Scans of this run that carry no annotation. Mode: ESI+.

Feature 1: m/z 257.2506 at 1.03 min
104.010:360 113.964:336 123.078:319 130.911:360 156.973:279 165.903:319 165.924:385 167.915:352 173.054:369 182.919:483 183.776:262 186.936:279 194.905:279 196.037:459 201.926:426 202.927:442 216.925:377 216.946:434 217.092:279 218.936:295 222.939:311 230.927:401 234.946:786 235.971:500 236.895:483 236.945:999 237.925:303 252.942:328

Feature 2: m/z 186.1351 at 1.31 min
88.942:297 95.065:312 97.958:733 97.991:205 104.952:220 106.967:323 114.952:215 115.968:819 116.007:256 116.968:266 117.937:195 124.974:589 128.967:205 133.912:225 133.979:999 134.940:512 134.979:225 142.985:502 143.946:220 143.979:241 148.026:215 153.955:195 156.983:210 160.966:251 161.006:215 168.961:241 172.960:323 174.985:420

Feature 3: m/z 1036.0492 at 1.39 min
62.062:143 747.142:248 785.716:199 845.617:124 855.083:304 864.057:50 881.603:230 930.408:149 943.994:999 944.977:124 945.020:192 945.270:242

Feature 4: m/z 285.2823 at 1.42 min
60.915:377 81.898:520 102.997:326 152.947:418 157.085:500 168.922:326 173.927:469 176.901:469 187.183:520 188.931:459 190.935:367 191.103:224 193.010:449 200.949:428 206.879:999 206.936:336 209.220:316 209.951:367 215.101:245 216.946:398 224.966:387 234.952:285 244.943:408 260.905:428 263.895:428 267.904:540 268.872:336 269.915:530

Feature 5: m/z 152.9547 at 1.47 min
66.046:317 98.997:301 112.992:412 116.932:999 118.928:373 118.965:380 131.997:444 134.940:690 135.134:87 135.942:682 136.037:159 136.948:190 152.952:602

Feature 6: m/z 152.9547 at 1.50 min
91.059:541 92.902:541 116.933:373 116.948:364 117.935:336 134.940:915 139.056:373 152.952:999

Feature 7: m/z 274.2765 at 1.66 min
61.923:333 107.084:229 109.991:318 116.938:392 134.941:385 134.961:289 152.953:533 158.938:340 171.009:385 180.949:370 185.920:355 194.908:259 195.100:281 198.931:370 200.938:281 216.932:192 218.960:274 226.919:252 230.930:311 230.979:348 233.911:377 234.945:999 244.931:289 248.928:229 249.035:326 252.957:303 257.968:59 266.951:377

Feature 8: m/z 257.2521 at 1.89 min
73.018:330 103.911:451 105.895:306 128.964:419 134.947:628 135.903:370 138.990:362 146.152:322 149.918:322 156.938:459 165.803:298 180.918:306 183.916:330 198.000:403 198.921:999 198.969:290 199.916:322 200.927:354 201.923:306 202.902:290 216.928:370 218.923:338 218.942:604 219.940:346 234.944:500 241.930:564 252.958:403 254.945:306

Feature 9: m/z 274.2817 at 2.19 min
100.926:536 111.967:452 116.928:484 122.953:389 134.939:589 152.958:473 158.926:936 162.945:452 168.919:431 191.879:431 191.937:379 193.912:652 198.928:400 205.072:494 208.921:442 212.925:515 214.909:379 216.937:337 218.951:442 230.927:347 234.951:999 234.998:515 236.895:568 239.936:515 240.935:547 248.947:379 250.978:568 256.905:358

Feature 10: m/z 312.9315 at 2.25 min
68.000:292 109.953:316 118.922:261 128.071:205 174.901:298 184.983:316 212.913:267 216.141:254 216.887:230 222.088:261 226.039:217 258.809:261 258.892:447 259.933:211 260.954:292 261.915:254 264.917:248 269.903:329 273.885:236 276.910:956 277.916:298 278.897:254 279.898:261 286.903:316 287.901:273 294.918:999 295.189:267 295.919:236

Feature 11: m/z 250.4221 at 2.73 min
85.047:84 104.102:54 132.889:79 152.950:138 153.167:72 158.923:79 164.944:138 176.919:121 180.947:72 184.148:119 192.773:91 198.929:70 201.948:135 202.225:77 209.963:98 214.915:103 216.939:455 216.975:51 220.936:70 225.955:58 230.934:107 231.136:100 234.230:63 234.949:999 235.050:77 235.950:105 236.941:89

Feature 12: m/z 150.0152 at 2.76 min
103.496:666 106.069:999

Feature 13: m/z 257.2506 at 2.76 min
116.932:739 123.076:391 130.932:434 134.938:152 145.007:467 156.926:500 158.923:543 167.918:771 181.992:673 185.048:467 194.988:130 198.002:423 198.926:391 198.969:391 200.920:271 200.937:521 207.925:369 212.914:608 214.206:402 216.814:315 216.938:380 230.939:445 232.932:608 234.944:999 236.946:934 254.939:576 254.967:348

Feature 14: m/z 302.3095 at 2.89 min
110.070:415 184.126:396 191.106:302 194.908:368 203.920:424 211.083:405 212.063:217 213.035:358 222.936:519 227.881:999 230.928:434 237.888:368 250.852:207 254.929:424 261.121:94 261.912:481 263.275:132 263.901:659 264.908:217 266.805:302 284.284:368

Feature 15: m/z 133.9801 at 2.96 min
106.966:443 124.981:490 128.961:320 133.983:999

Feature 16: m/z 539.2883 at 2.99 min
117.997:552 171.111:406 223.186:895 319.918:687 332.867:437 342.373:510 359.847:395 406.374:427 407.996:697 422.914:354 424.465:531 426.829:427 428.845:375 432.907:343 441.792:395 442.490:479 446.868:833 448.869:354 451.484:416 451.507:437 464.868:583 480.476:905 480.842:489 495.572:385 498.482:677 498.989:489 500.041:333 507.502:999

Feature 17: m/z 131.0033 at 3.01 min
88.986:999 116.930:911

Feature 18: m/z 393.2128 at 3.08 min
120.081:654 145.940:293 149.032:263 180.953:225 185.058:248 229.921:225 252.954:300 262.118:368 265.121:315 270.910:383 273.881:315 305.116:346 311.170:248 318.869:225 320.886:398 323.177:218 331.211:338 338.870:368 339.867:218 341.152:225 341.405:346 342.361:383 343.857:248 349.137:428 352.374:346 354.904:706 369.899:285 393.212:999

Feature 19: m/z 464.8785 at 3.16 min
141.061:601 144.106:500 160.016:479 217.042:449 225.160:398 228.179:459 233.895:459 240.984:469 288.029:632 290.892:601 310.132:408 332.864:408 335.857:489 337.098:387 350.879:398 351.371:489 357.861:673 358.919:530 367.871:999 370.868:377 402.196:418 406.856:398 411.850:398 412.270:438 425.831:367 428.858:377 429.863:326 443.156:398

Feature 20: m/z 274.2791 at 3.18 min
71.879:314 106.078:335 112.097:285 147.879:271 149.018:328 152.950:271 154.942:257 158.931:321 176.145:321 180.945:378 182.226:278 198.888:342 198.929:999 198.964:257 208.947:250 214.917:264 216.938:450 230.936:400 234.952:663 243.911:450 244.931:307 250.928:257 251.906:371 253.905:392 261.115:350 262.940:328 266.951:257 269.166:350

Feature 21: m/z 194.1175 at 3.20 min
104.905:353 106.069:464 113.966:565 116.935:565 117.926:323 120.950:252 134.944:999 135.938:454 140.955:504 146.968:474 156.961:383 170.960:464 174.967:353 178.914:172

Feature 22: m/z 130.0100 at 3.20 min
67.243:999 112.038:500 116.927:880

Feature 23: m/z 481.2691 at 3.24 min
138.089:285 164.916:173 238.990:180 240.919:421 261.931:323 289.861:300 289.966:270 299.696:218 301.904:203 306.176:203 313.201:75 358.177:195 385.132:218 388.892:285 437.243:210 445.218:285 452.792:330 454.232:188 481.262:999

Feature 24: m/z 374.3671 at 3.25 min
180.945:436 186.129:372 206.993:472 229.093:281 279.941:318 292.846:363 296.859:400 306.183:418 306.876:309 312.185:318 312.339:363 312.881:363 313.201:409 316.204:300 318.194:400 318.855:291 329.898:372 334.895:500 335.230:345 336.872:690 338.882:309 345.190:381 351.366:236 354.863:481 354.889:999 355.063:381 355.873:572 357.887:363

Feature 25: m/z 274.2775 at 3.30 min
89.014:229 96.924:286 112.920:274 144.926:305 152.955:344 156.971:229 158.925:363 160.109:216 168.922:223 169.015:350 170.963:305 173.951:274 177.009:293 194.908:261 197.916:255 198.931:458 212.916:229 213.920:235 216.962:267 221.928:286 230.924:280 231.045:267 234.950:999 246.112:305 252.955:248 253.917:356 268.950:267 269.923:255

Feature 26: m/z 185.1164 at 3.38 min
59.046:179 88.952:239 96.926:147 97.955:410 97.985:151 101.946:207 106.964:466 107.966:283 108.033:199 115.050:179 115.967:147 116.915:259 120.952:155 124.973:374 133.977:999 134.961:215 134.979:466 138.944:231 138.961:290 142.984:259 144.979:203 151.987:215 156.972:211 157.949:195 161.956:179 163.957:219 172.968:183 174.986:147

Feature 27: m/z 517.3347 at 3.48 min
130.064:114 133.084:110 158.059:123 159.089:143 187.084:143 196.081:143 208.232:110 213.828:140 215.117:999 226.805:152 268.171:126 283.808:126 286.190:986 287.193:402 288.199:152 288.303:110 335.412:146 336.331:133 336.897:156 371.807:126 382.837:211 384.863:136 385.468:230 395.485:175 410.865:123 418.964:156 450.826:133 501.314:165

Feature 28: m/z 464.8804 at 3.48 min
183.113:490 243.116:431 295.247:411 303.912:431 319.918:490 322.824:431 323.392:431 330.408:607 331.233:411 335.853:343 342.369:999 350.860:480 352.876:519 360.893:450 362.845:382 365.323:519 370.880:362 372.881:372 377.010:343 385.835:588 397.486:598 410.846:450 410.877:431 418.195:500 420.806:392 428.853:441 442.842:353 457.838:558

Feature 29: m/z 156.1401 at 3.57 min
106.960:300 107.962:442 112.985:230 116.930:345 117.933:292 120.923:460 120.937:451 122.937:159 133.978:840 134.945:813 138.957:345 142.981:999 152.950:769 153.955:327

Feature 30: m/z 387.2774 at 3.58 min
178.115:95 205.132:999 208.094:126 215.930:118 230.012:118 230.139:140 258.092:149 258.985:132 260.909:115 263.104:126 266.873:115 269.920:98 282.904:107 283.862:146 285.890:135 296.879:174 318.862:107 321.870:146 322.841:109 327.882:135 334.240:101 336.010:138 336.920:135 346.897:143 354.914:109 359.949:154 364.912:98 370.884:123

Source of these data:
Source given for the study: Bryozoan and Tunicates
Acquired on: maXis
Study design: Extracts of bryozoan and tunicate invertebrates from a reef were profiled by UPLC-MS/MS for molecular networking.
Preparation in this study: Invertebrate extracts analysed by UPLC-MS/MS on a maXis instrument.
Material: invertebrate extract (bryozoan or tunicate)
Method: UPLC-MS/MS, maXis
Project: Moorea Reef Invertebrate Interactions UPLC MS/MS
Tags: SILAC, Yeast
Repository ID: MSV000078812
